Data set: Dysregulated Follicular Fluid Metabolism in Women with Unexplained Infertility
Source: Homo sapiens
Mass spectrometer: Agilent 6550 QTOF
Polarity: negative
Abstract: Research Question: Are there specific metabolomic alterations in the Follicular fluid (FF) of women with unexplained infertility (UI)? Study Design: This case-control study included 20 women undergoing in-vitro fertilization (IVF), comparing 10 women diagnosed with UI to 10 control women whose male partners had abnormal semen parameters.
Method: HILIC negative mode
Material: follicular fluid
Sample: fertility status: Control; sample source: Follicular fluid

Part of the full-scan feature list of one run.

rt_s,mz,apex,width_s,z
865,236.903,4.8e3,114,-
865,239.090,3.4e3,18,-
865,217.028,1.8e3,16,-
865,393.275,1.6e3,15,-
865,171.005,1.4e3,19,-
865,152.001,1.3e3,15,-
865,194.045,1.3e3,19,-
865,341.999,1.2e3,27,-
865,171.065,1.2e3,25,-
868,223.038,2.3e3,30,-
868,142.973,1.3e3,19,-
889,254.912,2.0e3,105,-
900,308.104,1.3e3,27,-
902,134.943,1.2e3,53,-
905,308.107,1.3e3,18,-
907,176.939,4.3e3,117,-
910,154.928,9.1e3,77,-
910,166.017,5.6e3,23,-
910,156.931,4.5e3,104,-
910,166.833,3.0e3,77,-
910,118.049,1.2e3,32,-
910,170.998,1.2e3,20,-
914,124.005,1.9e3,26,-
914,167.020,1.4e3,52,-
914,136.917,1.3e3,92,-
914,195.101,1.2e3,46,-
916,316.953,2.2e3,91,-
916,162.018,2.0e3,115,-
916,217.029,1.7e3,46,-
916,509.273,1.6e3,38,-
916,135.014,1.4e3,45,-
916,216.927,1.3e3,72,-
919,132.945,3.4e3,67,-
919,317.095,1.9e3,76,-
919,265.144,1.5e3,26,-
919,326.023,1.4e3,88,-
919,140.975,1.3e3,97,-
919,181.011,1.2e3,12,-
919,132.899,1.2e3,154,-
920,247.040,3.3e4,69,1
